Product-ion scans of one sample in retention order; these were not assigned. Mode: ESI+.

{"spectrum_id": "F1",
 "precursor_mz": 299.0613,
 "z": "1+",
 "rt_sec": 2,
 "mz_values": [54.933,73.047,83.925,91.058,93.054,133.038,149.118,190.053,220.795,268.996,282.007,283.047,285.028,299.061],
 "intensity_values": [7,12,7,28,7,7,7,7,33,39,7,12,100,41]}

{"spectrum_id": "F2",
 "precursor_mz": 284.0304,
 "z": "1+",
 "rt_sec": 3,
 "mz_values": [73.047,91.058,93.055,226.045,228.041,269.977,270.000],
 "intensity_values": [18,36,16,14,13,100,60]}

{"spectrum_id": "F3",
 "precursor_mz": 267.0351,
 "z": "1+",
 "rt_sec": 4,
 "mz_values": [73.047,91.058,109.014,229.001,247.011,252.983,265.021,267.033],
 "intensity_values": [56,100,6,30,8,19,8,11]}

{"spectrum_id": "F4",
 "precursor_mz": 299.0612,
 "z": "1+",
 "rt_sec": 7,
 "mz_values": [73.047,91.058,194.035,220.790,227.041,268.996,283.052,285.027,299.061],
 "intensity_values": [11,27,6,34,7,31,8,100,47]}

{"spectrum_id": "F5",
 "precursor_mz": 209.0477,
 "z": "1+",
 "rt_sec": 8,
 "mz_values": [111.067,125.082,209.048],
 "intensity_values": [16,100,50]}

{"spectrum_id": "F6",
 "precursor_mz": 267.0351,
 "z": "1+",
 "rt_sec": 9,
 "mz_values": [73.047,91.058,117.914,229.002,251.006,252.983,265.021,267.031],
 "intensity_values": [60,100,8,24,9,24,16,18]}

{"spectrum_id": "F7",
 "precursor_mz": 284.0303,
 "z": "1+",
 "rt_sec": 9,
 "mz_values": [50.969,55.030,73.047,91.058,124.981,171.911,251.204,267.997,269.976,269.999],
 "intensity_values": [12,11,28,50,13,12,12,24,100,70]}

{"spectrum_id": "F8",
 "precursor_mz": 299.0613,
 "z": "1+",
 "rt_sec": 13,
 "mz_values": [73.047,79.055,91.058,224.827,227.040,268.996,283.051,285.028,299.061],
 "intensity_values": [15,6,19,16,8,40,11,100,41]}

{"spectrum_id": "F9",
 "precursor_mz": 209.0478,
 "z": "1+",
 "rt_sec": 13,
 "mz_values": [125.082,165.898,167.055,167.093,209.048],
 "intensity_values": [100,13,15,26,52]}

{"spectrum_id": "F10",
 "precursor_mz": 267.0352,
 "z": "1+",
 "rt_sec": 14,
 "mz_values": [50.035,69.929,73.047,91.058,141.924,179.810,229.001,252.983,265.022,267.032],
 "intensity_values": [8,7,42,100,7,7,22,23,10,9]}

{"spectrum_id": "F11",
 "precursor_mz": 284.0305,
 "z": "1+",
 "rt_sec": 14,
 "mz_values": [59.900,73.047,91.058,154.102,269.977,269.999],
 "intensity_values": [12,23,47,12,100,57]}

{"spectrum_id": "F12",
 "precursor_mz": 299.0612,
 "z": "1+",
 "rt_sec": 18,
 "mz_values": [73.047,91.058,93.054,224.822,224.844,268.995,285.028,299.060],
 "intensity_values": [12,30,8,12,10,36,100,40]}

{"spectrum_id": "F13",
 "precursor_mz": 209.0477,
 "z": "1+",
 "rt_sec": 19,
 "mz_values": [125.082,167.092,174.054,207.032,209.047],
 "intensity_values": [100,20,13,15,41]}

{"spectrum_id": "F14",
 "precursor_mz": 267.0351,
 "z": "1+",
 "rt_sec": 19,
 "mz_values": [73.047,91.058,220.753,229.000,252.983,265.021],
 "intensity_values": [48,100,11,24,17,7]}

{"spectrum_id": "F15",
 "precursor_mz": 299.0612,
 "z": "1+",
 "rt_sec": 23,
 "mz_values": [73.047,91.058,93.055,224.838,227.040,268.999,277.708,283.052,285.027,299.062],
 "intensity_values": [9,24,10,16,15,43,8,19,100,51]}

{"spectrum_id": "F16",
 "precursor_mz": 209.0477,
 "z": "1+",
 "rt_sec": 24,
 "mz_values": [106.861,125.082,207.033,209.046],
 "intensity_values": [14,100,22,60]}

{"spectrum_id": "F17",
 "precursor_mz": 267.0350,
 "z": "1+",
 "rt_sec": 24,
 "mz_values": [73.047,91.058,102.080,227.021,229.000,240.946,252.984,265.020,267.032],
 "intensity_values": [65,100,7,10,18,8,14,8,17]}

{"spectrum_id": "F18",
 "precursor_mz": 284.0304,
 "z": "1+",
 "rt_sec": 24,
 "mz_values": [73.048,91.058,93.055,224.829,224.853,269.976,269.999],
 "intensity_values": [17,50,17,34,22,100,81]}

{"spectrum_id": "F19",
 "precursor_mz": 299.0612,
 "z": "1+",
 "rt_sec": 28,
 "mz_values": [73.047,87.908,91.058,169.218,224.824,224.846,227.040,261.880,268.996,280.712,280.750,283.049,285.028,299.061],
 "intensity_values": [15,9,26,6,10,15,8,7,39,8,7,14,100,48]}

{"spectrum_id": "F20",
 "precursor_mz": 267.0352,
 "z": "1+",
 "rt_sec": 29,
 "mz_values": [73.047,91.058,224.822,224.844,229.001,247.011,252.983,267.033],
 "intensity_values": [58,100,8,18,19,9,25,16]}

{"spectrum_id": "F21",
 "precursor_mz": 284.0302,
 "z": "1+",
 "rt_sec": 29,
 "mz_values": [73.047,91.058,92.057,224.823,224.844,228.040,269.972,270.001,271.956],
 "intensity_values": [15,28,15,14,26,16,100,36,12]}

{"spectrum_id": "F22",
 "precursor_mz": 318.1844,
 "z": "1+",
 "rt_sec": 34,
 "mz_values": [57.070,74.097,126.886,181.097,224.833,245.095,300.064],
 "intensity_values": [10,100,3,41,8,5,10]}

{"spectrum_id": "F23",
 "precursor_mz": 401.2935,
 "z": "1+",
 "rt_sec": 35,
 "mz_values": [74.097,77.103,168.880,183.162,225.026,336.679],
 "intensity_values": [100,4,4,11,12,4]}

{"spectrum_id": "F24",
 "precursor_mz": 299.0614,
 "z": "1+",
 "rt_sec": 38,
 "mz_values": [65.052,79.008,91.058,98.098,121.120,202.073,224.831,245.080,263.090,267.000,281.052,283.028,285.027,299.061],
 "intensity_values": [3,3,5,2,2,3,7,4,3,6,5,17,4,100]}

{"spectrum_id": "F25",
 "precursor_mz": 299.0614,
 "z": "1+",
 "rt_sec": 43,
 "mz_values": [91.058,189.980,224.840,245.080,263.092,281.051,283.030,285.027,299.061],
 "intensity_values": [6,4,8,6,5,7,18,7,100]}

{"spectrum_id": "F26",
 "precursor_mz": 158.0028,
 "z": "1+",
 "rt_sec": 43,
 "mz_values": [72.081,78.997,95.050,97.008,106.992,112.076,113.060,125.003,130.065,148.018],
 "intensity_values": [4,9,4,36,22,2,6,100,4,3]}

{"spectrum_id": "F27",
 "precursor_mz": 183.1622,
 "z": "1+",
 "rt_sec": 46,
 "mz_values": [57.071,74.097,102.949,113.964,116.966,117.966,131.974,132.959,140.984,147.091,155.118,155.975,165.102,177.957],
 "intensity_values": [6,100,5,11,6,5,8,6,5,4,4,15,15,7]}

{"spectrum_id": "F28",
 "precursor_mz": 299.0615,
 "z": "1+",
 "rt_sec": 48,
 "mz_values": [91.057,91.121,100.900,221.219,225.932,235.123,263.126,266.999,268.995,281.051,283.029,285.027,294.171,299.061],
 "intensity_values": [5,3,3,15,3,3,3,7,4,5,24,9,3,100]}

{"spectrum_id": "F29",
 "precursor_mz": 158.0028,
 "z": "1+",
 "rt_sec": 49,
 "mz_values": [72.081,78.998,95.049,97.008,106.992,112.076,113.060,125.003,130.065,148.019],
 "intensity_values": [5,9,4,37,22,3,4,100,14,3]}

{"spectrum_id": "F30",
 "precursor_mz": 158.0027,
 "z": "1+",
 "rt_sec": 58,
 "mz_values": [72.081,78.997,95.050,97.008,106.992,112.076,113.060,125.003,130.065,148.018],
 "intensity_values": [6,10,5,36,23,3,3,100,24,3]}

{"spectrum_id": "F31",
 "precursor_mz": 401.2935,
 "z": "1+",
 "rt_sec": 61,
 "mz_values": [57.037,57.071,74.097,147.185,163.188,183.162,255.301,345.792,370.953],
 "intensity_values": [3,3,100,4,3,18,3,3,4]}

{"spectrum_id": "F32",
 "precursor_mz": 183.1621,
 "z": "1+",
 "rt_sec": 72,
 "mz_values": [57.070,74.097,102.948,105.033,113.964,114.948,116.966,117.966,131.974,132.959,139.982,140.984,155.975,177.956],
 "intensity_values": [11,100,4,4,7,4,5,5,5,6,3,4,15,9]}

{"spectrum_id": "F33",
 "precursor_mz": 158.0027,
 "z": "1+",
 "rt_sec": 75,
 "mz_values": [72.081,78.998,95.049,97.008,106.992,112.076,113.060,125.003,130.065,148.018],
 "intensity_values": [4,8,5,35,23,3,4,100,7,2]}

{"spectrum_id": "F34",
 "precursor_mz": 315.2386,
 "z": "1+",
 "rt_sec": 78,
 "mz_values": [57.071,74.097,224.833,224.857],
 "intensity_values": [9,100,11,12]}

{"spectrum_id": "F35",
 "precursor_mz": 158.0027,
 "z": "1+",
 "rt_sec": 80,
 "mz_values": [72.081,78.997,95.049,97.008,106.992,112.076,113.060,125.003,130.065,148.018],
 "intensity_values": [6,10,4,38,21,3,6,100,5,3]}

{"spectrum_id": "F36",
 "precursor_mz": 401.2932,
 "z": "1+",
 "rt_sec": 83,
 "mz_values": [74.097,84.941,147.186,183.162,248.873,359.070,364.787],
 "intensity_values": [100,2,3,12,2,9,3]}

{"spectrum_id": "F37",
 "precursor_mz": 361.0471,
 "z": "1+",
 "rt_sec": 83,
 "mz_values": [165.864,179.098,209.000,224.840,224.862,227.009,304.773,333.053,333.156],
 "intensity_values": [6,7,11,13,7,6,5,100,5]}

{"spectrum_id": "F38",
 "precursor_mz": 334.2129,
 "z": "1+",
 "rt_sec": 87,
 "mz_values": [57.071,74.097,78.093,197.128,237.263,303.320],
 "intensity_values": [8,100,5,19,6,18]}

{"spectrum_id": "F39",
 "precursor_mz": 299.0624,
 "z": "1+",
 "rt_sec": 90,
 "mz_values": [84.960,100.114,102.970,168.209,221.891,266.995,271.096,276.121,281.051,283.029,285.027,286.873,289.105,299.060],
 "intensity_values": [36,5,7,4,21,5,9,6,8,21,12,5,7,100]}

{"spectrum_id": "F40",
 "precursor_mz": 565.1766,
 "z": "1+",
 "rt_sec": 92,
 "mz_values": [105.130,204.997,220.151,235.019,262.242,319.915,323.068,341.060,357.084,359.071,369.054,510.342,519.169,537.181],
 "intensity_values": [4,6,24,8,4,4,12,36,5,100,24,5,12,17]}

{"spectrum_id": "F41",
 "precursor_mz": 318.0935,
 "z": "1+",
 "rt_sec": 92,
 "mz_values": [137.071,168.013,179.117,180.012,196.008,225.101,235.019,248.853,251.014,253.029,267.081,277.065,295.076,318.093],
 "intensity_values": [59,10,9,7,10,13,38,6,7,88,11,8,100,14]}

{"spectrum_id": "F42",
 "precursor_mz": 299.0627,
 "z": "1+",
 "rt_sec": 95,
 "mz_values": [73.047,82.937,84.960,102.970,224.857,253.087,271.096,276.121,283.030,285.027,289.104,299.061],
 "intensity_values": [6,5,40,7,12,5,8,14,14,7,7,100]}

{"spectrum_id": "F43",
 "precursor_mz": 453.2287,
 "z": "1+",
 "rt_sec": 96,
 "mz_values": [145.875,188.145,217.098,224.863,291.161,345.773,389.210,407.224,417.210,435.216,453.228],
 "intensity_values": [5,5,5,11,5,5,18,6,6,15,100]}

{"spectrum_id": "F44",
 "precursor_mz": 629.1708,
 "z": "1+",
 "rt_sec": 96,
 "mz_values": [89.873,115.157,224.850,224.870,235.019,289.145,323.051,332.283,341.059,359.071,369.056,583.169,601.173,624.325],
 "intensity_values": [4,5,5,8,6,5,6,5,28,100,22,6,17,5]}

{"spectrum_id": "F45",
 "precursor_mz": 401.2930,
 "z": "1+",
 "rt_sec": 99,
 "mz_values": [74.097,98.941,112.877,147.859,161.859,183.162,264.801,341.061,343.041,359.072],
 "intensity_values": [100,4,4,4,5,9,4,5,4,22]}

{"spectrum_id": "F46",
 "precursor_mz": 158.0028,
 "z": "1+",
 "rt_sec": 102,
 "mz_values": [53.039,72.081,78.998,95.050,97.008,106.992,113.060,125.003,130.065,148.018],
 "intensity_values": [2,4,9,4,37,21,4,100,5,2]}

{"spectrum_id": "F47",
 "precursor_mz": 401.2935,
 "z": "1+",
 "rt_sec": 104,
 "mz_values": [74.097,147.186,183.162,224.853,307.944],
 "intensity_values": [100,4,11,10,4]}

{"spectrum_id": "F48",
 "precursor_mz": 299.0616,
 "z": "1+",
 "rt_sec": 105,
 "mz_values": [53.045,67.946,69.977,72.917,101.953,266.999,270.954,283.029,285.025,299.061],
 "intensity_values": [5,5,4,5,5,7,5,19,8,100]}

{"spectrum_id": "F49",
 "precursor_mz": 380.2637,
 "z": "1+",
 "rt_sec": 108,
 "mz_values": [57.071,74.097,84.878,97.948,169.023,224.857,302.015,306.350],
 "intensity_values": [11,100,6,6,8,14,6,6]}

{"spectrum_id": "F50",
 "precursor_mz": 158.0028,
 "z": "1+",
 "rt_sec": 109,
 "mz_values": [53.039,69.070,72.081,78.997,86.097,87.100,95.049,97.008,106.992,113.060,125.003,130.065,130.105,148.018],
 "intensity_values": [2,7,5,9,34,5,4,36,23,4,100,4,2,4]}

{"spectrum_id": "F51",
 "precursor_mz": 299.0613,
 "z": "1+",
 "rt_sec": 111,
 "mz_values": [54.072,58.088,80.875,91.058,238.086,241.078,267.000,269.070,281.052,283.030,285.027,287.082,299.061],
 "intensity_values": [5,5,6,5,6,10,8,9,7,23,14,22,100]}

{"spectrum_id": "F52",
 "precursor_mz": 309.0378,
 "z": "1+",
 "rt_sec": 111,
 "mz_values": [80.948,163.086,168.013,224.838,224.859,235.018,243.023,261.035,279.046,309.038],
 "intensity_values": [5,10,9,6,5,9,5,11,33,100]}

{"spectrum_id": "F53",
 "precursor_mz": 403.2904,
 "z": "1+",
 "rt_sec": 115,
 "mz_values": [74.097,81.960,183.162,219.064,219.090,254.960,303.340],
 "intensity_values": [100,5,12,28,15,5,5]}

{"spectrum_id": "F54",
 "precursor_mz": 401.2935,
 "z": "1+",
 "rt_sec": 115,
 "mz_values": [50.939,69.020,74.097,111.941,221.101,221.126,382.791],
 "intensity_values": [5,5,100,6,12,17,6]}

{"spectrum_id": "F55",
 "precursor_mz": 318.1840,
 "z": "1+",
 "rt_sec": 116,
 "mz_values": [57.071,74.097,181.097,225.103],
 "intensity_values": [9,100,16,14]}

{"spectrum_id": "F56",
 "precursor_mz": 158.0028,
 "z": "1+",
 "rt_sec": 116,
 "mz_values": [72.081,78.998,95.050,97.008,106.992,112.076,113.060,125.003,130.065,148.019],
 "intensity_values": [4,9,4,35,23,2,5,100,4,3]}

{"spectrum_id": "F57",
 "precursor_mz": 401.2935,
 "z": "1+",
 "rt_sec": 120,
 "mz_values": [74.097,183.162,219.023,219.050,303.328],
 "intensity_values": [100,9,15,11,6]}

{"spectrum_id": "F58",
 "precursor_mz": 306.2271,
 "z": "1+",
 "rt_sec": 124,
 "mz_values": [57.070,63.939,74.097,139.834,162.204,204.828,209.186,219.241,288.112,303.330],
 "intensity_values": [11,4,100,3,4,3,3,27,5,5]}

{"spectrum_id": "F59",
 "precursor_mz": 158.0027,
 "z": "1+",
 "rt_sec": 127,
 "mz_values": [72.081,78.998,95.049,97.008,106.992,112.076,113.060,125.003,130.065,148.019],
 "intensity_values": [5,7,4,37,21,2,5,100,6,3]}

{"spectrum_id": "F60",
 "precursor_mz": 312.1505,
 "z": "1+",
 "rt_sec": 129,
 "mz_values": [70.066,158.039,160.055,219.916,219.942,225.119,243.128,268.082,271.123,286.091,289.133,289.170,303.339,312.150],
 "intensity_values": [7,6,32,10,5,3,12,4,15,10,100,5,3,11]}

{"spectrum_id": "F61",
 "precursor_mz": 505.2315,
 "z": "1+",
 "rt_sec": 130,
 "mz_values": [84.960,102.970,120.981,224.854,224.875,239.859,267.102,285.112,295.097,303.122,313.107,331.117,336.123],
 "intensity_values": [63,11,2,4,4,3,8,35,9,26,100,53,5]}

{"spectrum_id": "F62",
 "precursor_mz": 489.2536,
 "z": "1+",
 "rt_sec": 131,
 "mz_values": [193.133,221.276,269.134,279.120,287.145,297.129,315.139,353.035,479.270],
 "intensity_values": [24,16,15,8,29,100,61,5,12]}

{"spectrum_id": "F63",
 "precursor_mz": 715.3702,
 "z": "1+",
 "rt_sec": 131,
 "mz_values": [84.960,102.971,157.866,285.112,295.097,303.123,313.106,331.117,336.123,396.704,505.222,551.847],
 "intensity_values": [37,5,3,20,9,17,100,53,6,3,5,4]}

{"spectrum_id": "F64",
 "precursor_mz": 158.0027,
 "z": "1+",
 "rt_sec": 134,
 "mz_values": [72.081,78.997,95.050,97.008,106.992,112.076,113.060,125.003,130.065,148.019],
 "intensity_values": [3,8,3,36,21,2,4,100,4,3]}

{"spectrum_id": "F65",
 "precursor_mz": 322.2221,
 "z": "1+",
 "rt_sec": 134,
 "mz_values": [57.070,59.088,74.097,121.895,165.808,224.854,299.062,299.128],
 "intensity_values": [11,4,100,4,5,11,13,6]}

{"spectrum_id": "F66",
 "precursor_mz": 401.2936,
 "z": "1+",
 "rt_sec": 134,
 "mz_values": [74.097,107.916,147.185,183.162,222.100,222.127],
 "intensity_values": [100,5,7,12,11,19]}

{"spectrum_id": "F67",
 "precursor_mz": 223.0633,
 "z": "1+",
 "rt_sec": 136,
 "mz_values": [66.044,91.058,195.093,209.012,218.766,218.791,218.887,223.063],
 "intensity_values": [14,37,15,23,100,35,17,43]}

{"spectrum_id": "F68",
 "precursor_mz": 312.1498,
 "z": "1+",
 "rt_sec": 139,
 "mz_values": [158.039,160.055,167.081,221.251,221.276,229.076,243.128,253.111,269.107,271.122,286.093,287.117,289.133,312.151],
 "intensity_values": [5,15,28,5,5,5,6,8,19,12,7,7,100,13]}

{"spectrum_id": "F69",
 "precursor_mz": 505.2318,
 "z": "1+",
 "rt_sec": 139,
 "mz_values": [84.960,102.970,120.981,224.863,267.102,285.112,295.097,303.124,303.321,313.107,313.148,331.117,349.009,368.012],
 "intensity_values": [62,14,4,7,7,37,11,22,4,100,6,40,4,4]}

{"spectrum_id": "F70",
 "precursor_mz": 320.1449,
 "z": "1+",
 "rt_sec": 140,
 "mz_values": [74.097,100.121,188.900,193.133,199.221,224.855,224.881,251.123,269.135,279.119,287.144,297.129,315.139,320.144],
 "intensity_values": [5,4,4,28,4,10,5,9,19,9,48,100,57,8]}

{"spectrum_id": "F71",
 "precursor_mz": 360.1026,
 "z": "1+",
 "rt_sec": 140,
 "mz_values": [70.066,109.076,169.075,193.133,215.081,224.002,224.858,229.154,267.045,289.065,291.080,307.075,309.091,337.087],
 "intensity_values": [49,10,20,17,9,14,16,23,10,11,12,10,26,100]}

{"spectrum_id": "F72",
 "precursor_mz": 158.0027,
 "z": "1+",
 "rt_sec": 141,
 "mz_values": [72.081,78.997,86.097,95.049,97.008,106.992,112.076,113.060,125.003,130.065,148.019],
 "intensity_values": [4,9,4,4,35,23,2,3,100,4,3]}

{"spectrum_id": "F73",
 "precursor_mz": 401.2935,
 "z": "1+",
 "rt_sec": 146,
 "mz_values": [57.070,74.097,147.186,183.163,222.791,303.326,372.101],
 "intensity_values": [5,100,9,12,6,12,5]}

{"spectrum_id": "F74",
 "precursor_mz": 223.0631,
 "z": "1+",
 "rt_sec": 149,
 "mz_values": [91.058,107.099,223.062],
 "intensity_values": [39,31,100]}

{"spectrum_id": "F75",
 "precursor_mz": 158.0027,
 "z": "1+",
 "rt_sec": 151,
 "mz_values": [72.081,78.998,95.049,97.008,106.992,113.060,125.003,130.065,148.019],
 "intensity_values": [3,9,3,37,22,3,100,4,4]}

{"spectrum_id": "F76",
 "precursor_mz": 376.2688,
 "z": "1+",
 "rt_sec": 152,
 "mz_values": [57.071,59.987,70.066,74.097,115.087,136.075,221.802,309.830],
 "intensity_values": [11,2,26,100,8,4,12,3]}

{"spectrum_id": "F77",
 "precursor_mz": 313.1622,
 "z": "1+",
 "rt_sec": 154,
 "mz_values": [80.024,95.047,120.081,123.042,158.060,175.086,181.083,183.062,224.855,224.876,240.060,285.108,303.118,313.162],
 "intensity_values": [4,5,8,8,5,6,21,12,4,5,8,8,100,16]}

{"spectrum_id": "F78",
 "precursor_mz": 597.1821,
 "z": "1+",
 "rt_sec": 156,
 "mz_values": [288.070,297.070,342.082,343.076,353.061,371.071,569.188],
 "intensity_values": [2,2,2,100,14,5,11]}

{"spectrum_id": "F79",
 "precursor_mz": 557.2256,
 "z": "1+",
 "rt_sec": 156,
 "mz_values": [89.980,219.238,219.264,285.106,303.118,303.333,313.103,321.130,331.113,354.129],
 "intensity_values": [4,22,10,7,69,5,100,32,41,6]}

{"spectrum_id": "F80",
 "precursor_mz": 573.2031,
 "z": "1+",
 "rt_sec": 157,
 "mz_values": [283.075,301.085,303.327,319.096,329.079,347.090,499.367],
 "intensity_values": [8,100,5,47,30,10,3]}

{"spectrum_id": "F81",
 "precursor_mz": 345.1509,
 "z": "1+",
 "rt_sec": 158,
 "mz_values": [123.041,137.057,197.078,224.861,301.061,317.058],
 "intensity_values": [18,5,6,12,8,100]}

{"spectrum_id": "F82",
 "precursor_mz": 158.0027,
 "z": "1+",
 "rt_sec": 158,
 "mz_values": [72.081,78.998,95.049,97.008,106.992,113.060,125.003,130.065,148.018],
 "intensity_values": [4,10,2,37,22,4,100,6,4]}

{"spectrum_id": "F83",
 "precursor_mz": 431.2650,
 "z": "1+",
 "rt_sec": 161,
 "mz_values": [57.070,57.907,63.980,74.097,89.899,167.055,224.130,224.916,278.280],
 "intensity_values": [13,5,5,100,5,6,5,16,7]}

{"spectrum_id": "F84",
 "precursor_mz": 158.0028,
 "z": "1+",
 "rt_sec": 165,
 "mz_values": [72.081,78.998,95.049,97.008,106.992,112.076,113.060,125.003,130.065,141.000,148.018],
 "intensity_values": [4,8,3,37,24,3,4,100,4,2,4]}

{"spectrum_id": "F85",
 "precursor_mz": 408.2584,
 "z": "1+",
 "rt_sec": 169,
 "mz_values": [57.071,74.097,106.045,216.143,243.295,303.331],
 "intensity_values": [10,100,4,4,4,5]}

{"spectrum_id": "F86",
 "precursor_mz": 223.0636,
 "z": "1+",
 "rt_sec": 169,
 "mz_values": [57.036,91.057,108.082,150.848,180.126,205.134,223.064],
 "intensity_values": [15,20,26,16,46,100,34]}

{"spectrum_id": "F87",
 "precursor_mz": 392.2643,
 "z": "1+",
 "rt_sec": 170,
 "mz_values": [57.071,74.097,108.149,113.071,136.075,171.130,196.021,224.871,243.812,287.139,326.269,367.850],
 "intensity_values": [7,100,4,10,8,4,4,11,4,5,4,4]}

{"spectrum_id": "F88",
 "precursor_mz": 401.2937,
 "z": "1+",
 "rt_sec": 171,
 "mz_values": [52.886,70.524,74.097,90.666,113.315,123.319,183.162,220.144,291.451,303.583],
 "intensity_values": [4,5,100,4,4,5,10,24,6,4]}

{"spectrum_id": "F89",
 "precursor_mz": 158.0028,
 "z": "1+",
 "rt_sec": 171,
 "mz_values": [72.081,78.998,95.050,97.008,106.992,113.059,125.003,130.065,148.018],
 "intensity_values": [4,8,3,36,23,3,100,3,3]}

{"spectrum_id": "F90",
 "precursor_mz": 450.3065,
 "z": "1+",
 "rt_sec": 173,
 "mz_values": [57.071,74.097,84.943,220.837,220.864,330.773,350.802],
 "intensity_values": [8,100,5,10,15,5,4]}

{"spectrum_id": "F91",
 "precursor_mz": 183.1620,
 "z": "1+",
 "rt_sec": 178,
 "mz_values": [57.070,72.938,74.097,98.984,102.948,113.964,116.966,127.123,131.974,132.958,155.117,155.975,159.969,177.956],
 "intensity_values": [7,6,100,14,6,26,6,7,16,10,11,19,8,9]}

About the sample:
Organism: Bacillus subtilis
MS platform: Q Exactive HF
Preparation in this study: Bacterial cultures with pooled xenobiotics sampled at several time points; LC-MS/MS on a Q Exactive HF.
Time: time point 0
Method: Q Exactive HF
Project: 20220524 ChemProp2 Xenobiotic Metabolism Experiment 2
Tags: cyproconazole, Asulam, sulfamethoxazole, sulfadimethoxine
